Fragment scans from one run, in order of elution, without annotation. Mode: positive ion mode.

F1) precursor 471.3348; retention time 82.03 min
225.1123 , 12
271.3182 , 18
281.3321 , 15
287.1154 , 16
325.2596 , 11
329.1890 , 16
330.3847 , 12
339.3289 , 12
341.2475 , 11
366.1652 , 13
371.2928 , 12
383.1819 , 12
386.2584 , 23
387.1758 , 19
389.3353 , 18
411.2984 , 37
412.2405 , 18
413.4162 , 50
427.0662 , 13
436.4186 , 12
453.3773 , 100
454.3617 , 57

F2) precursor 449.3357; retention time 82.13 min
85.1151 , 11
123.1607 , 8
136.9640 , 8
141.1109 , 37
142.1258 , 26
178.8761 , 8
289.3199 , 14
290.3090 , 40
291.2986 , 22
307.2544 , 10
308.2767 , 18
309.2846 , 21
346.1458 , 8
363.1314 , 10
365.0580 , 13
389.1445 , 56
390.1265 , 14
391.1721 , 23
403.4460 , 9
431.4584 , 100
432.3878 , 29
433.2216 , 13

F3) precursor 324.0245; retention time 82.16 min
137.0998 , 8
165.0342 , 5
167.1647 , 7
180.0069 , 16
181.1302 , 9
207.0623 , 7
210.2365 , 7
212.1011 , 7
236.1497 , 5
239.0597 , 9
243.1008 , 6
249.3118 , 6
250.2057 , 10
263.2251 , 12
263.9692 , 100
264.9724 , 86
266.0207 , 23
267.1583 , 7
278.2155 , 5
305.2115 , 24
306.2613 , 66
307.1930 , 35

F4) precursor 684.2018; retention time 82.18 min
147.0662 , 6
149.0447 , 25
167.0554 , 5
207.0323 , 9
221.0843 , 44
223.0646 , 4
225.0429 , 25
239.0953 , 15
266.9978 , 9
281.0508 , 19
285.0094 , 18
299.0630 , 11
341.0176 , 100
344.9801 , 3
355.0699 , 65
359.0286 , 67
400.9854 , 11
418.9966 , 4
429.0890 , 35
475.0025 , 8
523.8454 , 3
569.4014 , 6

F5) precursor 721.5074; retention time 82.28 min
184.0614 , 20
240.0861 , 9
299.2334 , 10
392.3652 , 9
469.7370 , 9
529.1791 , 8
537.5891 , 10
546.4812 , 10
580.4039 , 13
595.4865 , 14
615.6204 , 12
636.8340 , 20
637.6467 , 9
659.7589 , 9
661.4448 , 45
663.7716 , 47
677.3813 , 15
690.9977 , 10
702.8499 , 28
703.5944 , 100
704.8508 , 43
705.7057 , 8

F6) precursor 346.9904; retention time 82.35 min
105.0230 , 14
163.0710 , 12
179.0681 , 11
185.0233 , 12
187.0455 , 15
191.9412 , 8
233.1135 , 8
262.1161 , 8
265.0657 , 27
275.0192 , 9
285.1722 , 10
287.1114 , 28
288.2551 , 14
289.0718 , 12
293.3129 , 10
301.1608 , 12
303.2679 , 17
305.2795 , 27
319.0480 , 21
328.3325 , 14
329.2072 , 100
330.2810 , 16

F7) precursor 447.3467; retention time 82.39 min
85.0623 , 18
99.0139 , 14
141.0651 , 69
148.9273 , 5
287.1269 , 3
289.1003 , 100
307.1756 , 30
429.3964 , 5
430.5110 , 2
431.1887 , 5

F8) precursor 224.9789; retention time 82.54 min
123.1140 , 9
124.0886 , 3
125.1511 , 4
137.0330 , 4
140.1236 , 3
149.0591 , 6
151.1282 , 10
153.0809 , 2
161.1522 , 3
163.0890 , 3
165.0410 , 10
167.1700 , 9
168.1344 , 9
179.0887 , 16
182.0913 , 6
183.1199 , 14
184.0219 , 4
189.0719 , 3
197.0889 , 3
206.1519 , 7
207.1768 , 100
208.1518 , 10

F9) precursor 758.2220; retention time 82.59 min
147.0657 , 14
149.0449 , 71
167.0554 , 7
184.0735 , 75
207.0322 , 12
219.0025 , 5
221.0849 , 47
225.0429 , 32
239.0945 , 15
267.0001 , 5
281.0513 , 100
285.0090 , 16
299.0620 , 70
326.9649 , 14
341.0181 , 68
344.9768 , 16
355.0695 , 34
359.0293 , 51
400.9902 , 5
415.0363 , 40
429.0862 , 8
475.0103 , 8

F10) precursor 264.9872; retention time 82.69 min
221.9930 , 7
222.9771 , 100
223.9783 , 78
224.9791 , 26
247.2423 , 4
264.9872 , 82

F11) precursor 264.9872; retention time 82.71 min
81.0876 , 8
95.1027 , 7
97.1279 , 4
109.1381 , 3
123.0728 , 6
135.0969 , 7
137.0725 , 5
139.0826 , 3
149.1470 , 3
151.1649 , 5
163.1347 , 7
177.1556 , 6
181.0921 , 3
193.1275 , 3
205.1249 , 10
206.1100 , 3
206.9808 , 8
219.1625 , 5
222.1135 , 3
223.0660 , 5
246.2125 , 5
247.1958 , 100

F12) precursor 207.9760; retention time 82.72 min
99.1008 , 1
111.9142 , 1
166.0868 , 3
190.1210 , 2
207.9763 , 100

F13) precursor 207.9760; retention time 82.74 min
110.1104 , 19
110.9649 , 12
111.9240 , 14
115.9212 , 11
124.1032 , 17
126.0660 , 28
134.0582 , 21
135.0490 , 10
148.0745 , 73
149.1139 , 13
149.9588 , 44
151.1241 , 27
162.1400 , 23
163.0891 , 55
165.0489 , 11
166.0956 , 35
167.0268 , 55
172.0858 , 5
173.0035 , 13
180.1937 , 38
180.8607 , 8
191.1063 , 100

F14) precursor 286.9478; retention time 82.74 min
104.9921 , 100
128.8832 , 2
160.9765 , 4
177.0676 , 44
259.9975 , 2
278.1102 , 3

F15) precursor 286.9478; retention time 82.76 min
104.9043 , 100
175.1329 , 8
177.0514 , 11
187.0875 , 6
191.0613 , 5
199.0917 , 5
205.0476 , 23
212.2068 , 7
212.9882 , 13
221.2829 , 5
227.0699 , 15
228.0217 , 6
228.9508 , 33
230.0399 , 8
241.2400 , 10
243.9042 , 5
245.1471 , 15
250.8130 , 5
265.7630 , 6
268.2613 , 14
269.1533 , 39
270.1322 , 7

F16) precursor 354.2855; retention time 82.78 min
103.0004 , 100
175.0351 , 54
235.9977 , 4
266.9795 , 21
268.2833 , 3
269.0115 , 3
279.3133 , 4
285.1519 , 4
294.1409 , 7
295.1474 , 11
296.0965 , 4
297.1390 , 3
308.3589 , 2
309.2861 , 3
310.1475 , 3
312.2128 , 3
318.2005 , 3
325.3788 , 3
327.1313 , 3
336.2219 , 36
337.2360 , 39
338.0565 , 3

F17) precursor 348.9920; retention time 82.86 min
109.0916 , 7
159.1903 , 7
167.1158 , 15
179.0400 , 9
180.1917 , 5
191.0700 , 6
195.0340 , 13
251.2345 , 7
264.0963 , 11
265.3190 , 7
271.2496 , 7
289.2040 , 27
290.3005 , 7
291.3241 , 18
293.3600 , 8
303.2715 , 7
305.6673 , 16
308.0436 , 11
313.2342 , 11
331.3473 , 100
332.2245 , 17
340.3348 , 30

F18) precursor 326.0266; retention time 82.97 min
137.0056 , 3
140.0136 , 3
178.0385 , 2
183.1029 , 4
197.0971 , 2
223.1668 , 3
241.1888 , 6
251.1309 , 5
265.9411 , 100
266.9288 , 47
268.0483 , 12
270.2547 , 2
281.2094 , 4
282.1248 , 3
284.0788 , 7
290.1474 , 5
290.9910 , 3
308.2126 , 46
309.2078 , 20

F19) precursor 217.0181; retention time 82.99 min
97.0734 , 8
111.0094 , 6
119.0962 , 6
129.1191 , 4
129.9588 , 5
135.0595 , 3
139.9111 , 5
143.0473 , 3
145.1436 , 5
155.0880 , 77
157.0214 , 100
158.0157 , 15
161.1797 , 3
162.1027 , 3
163.1425 , 4
173.0247 , 67
175.1704 , 24
181.1525 , 7
181.9920 , 6
183.0230 , 3
189.1534 , 15
199.0434 , 97

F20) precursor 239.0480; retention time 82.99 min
116.9680 , 23
117.9712 , 8
124.1126 , 2
138.0005 , 66
138.9853 , 3
156.0111 , 5
162.0006 , 31
164.1437 , 3
179.0271 , 100
180.0115 , 7
180.9951 , 44
182.1541 , 11
195.0361 , 9
196.0396 , 32
196.1696 , 3
197.0410 , 67
221.2023 , 5
222.1842 , 4

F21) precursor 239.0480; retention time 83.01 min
89.0738 , 2
125.1049 , 2
133.0994 , 6
139.1016 , 3
178.9832 , 100
179.9095 , 3
181.0060 , 6
182.2127 , 5
193.1744 , 5
195.1180 , 6
196.0730 , 9
197.0025 , 35
211.1943 , 2
221.2466 , 36
222.2212 , 5

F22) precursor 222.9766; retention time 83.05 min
85.0771 , 3
100.0769 , 2
123.1261 , 3
127.0383 , 7
141.0278 , 3
149.0564 , 11
151.1166 , 3
153.1669 , 2
163.0008 , 27
163.9377 , 6
165.0690 , 10
166.0272 , 4
167.1259 , 6
177.0682 , 20
180.0978 , 6
181.0537 , 8
181.9915 , 26
187.0191 , 5
194.1649 , 4
205.0468 , 100
206.1455 , 10
206.9866 , 15

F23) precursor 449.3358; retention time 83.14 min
85.0902 , 11
86.1225 , 9
98.9669 , 17
100.1285 , 16
125.0070 , 7
141.1252 , 47
142.1493 , 39
289.0827 , 16
290.1208 , 42
291.1457 , 36
308.0474 , 32
364.3596 , 8
365.3137 , 20
389.2359 , 49
390.4386 , 19
391.3455 , 40
392.3645 , 12
407.0262 , 19
408.2725 , 12
413.3640 , 16
431.3778 , 100
432.3724 , 40

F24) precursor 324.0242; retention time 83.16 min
138.9765 , 3
163.0732 , 4
180.1893 , 6
181.0544 , 10
205.1512 , 3
224.2169 , 4
235.1281 , 5
237.1581 , 3
239.0702 , 6
243.2690 , 3
263.1909 , 6
264.0628 , 62
265.0682 , 100
266.1039 , 18
278.3408 , 5
282.2133 , 9
283.0915 , 3
287.9222 , 6
305.3625 , 16
306.2657 , 65
307.2007 , 18
307.8197 , 4

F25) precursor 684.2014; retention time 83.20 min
133.0853 , 4
147.0654 , 8
149.0450 , 24
207.0321 , 9
221.0845 , 50
223.0633 , 5
225.0432 , 28
239.0954 , 13
264.0949 , 3
266.9998 , 7
281.0508 , 17
285.0106 , 17
292.7516 , 3
299.0618 , 13
333.6900 , 3
341.0178 , 100
355.0702 , 69
359.0285 , 77
400.9840 , 14
429.0880 , 41
475.0022 , 7
569.4031 , 11

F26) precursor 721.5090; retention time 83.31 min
183.9954 , 26
432.3197 , 12
559.6252 , 17
579.5561 , 26
580.9667 , 15
586.5670 , 15
597.8131 , 16
603.3064 , 12
617.3614 , 16
621.6216 , 12
636.5291 , 23
639.5779 , 16
661.5659 , 47
662.5004 , 25
663.5028 , 31
677.4160 , 15
678.7363 , 14
685.6750 , 21
691.6394 , 12
703.5706 , 100
704.5845 , 54
705.5084 , 12

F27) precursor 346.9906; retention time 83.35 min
123.0504 , 15
151.1048 , 9
165.0765 , 8
177.0461 , 7
179.1336 , 10
186.9843 , 19
205.0332 , 8
209.1548 , 8
228.1666 , 7
259.3107 , 10
262.1565 , 12
275.2261 , 18
284.0071 , 19
287.1133 , 83
289.0540 , 53
290.2554 , 11
300.9674 , 8
304.2297 , 11
306.2186 , 14
311.3210 , 28
329.3304 , 100
330.2078 , 11

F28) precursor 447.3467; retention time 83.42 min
84.9941 , 20
99.0016 , 15
140.9919 , 75
148.8650 , 6
289.0538 , 100
307.1078 , 34
429.4297 , 4
431.1388 , 3
447.3431 , 11

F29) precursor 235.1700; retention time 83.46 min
114.9523 , 4
116.9677 , 1
128.9680 , 1
130.9834 , 1
132.9630 , 9
156.9995 , 7
161.1322 , 1
175.0095 , 1
175.1196 , 1
179.1068 , 11
193.0206 , 23
217.1579 , 1
217.1935 , 1
235.1692 , 100

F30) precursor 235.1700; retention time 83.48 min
133.0540 , 2
147.1113 , 3
175.0426 , 15
176.0392 , 7
177.0457 , 9
178.1736 , 2
189.1665 , 10
191.2261 , 2
193.0074 , 100
194.0206 , 5
217.1743 , 45
218.2000 , 5

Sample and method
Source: Homo sapiens
Instrument: LTQ Orbitrap Velos
Sample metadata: time: 12 hours; method: lipidomics, positive mode; treatment: icMERS-CoV infection; material: Calu-3 2B4 cells
Title: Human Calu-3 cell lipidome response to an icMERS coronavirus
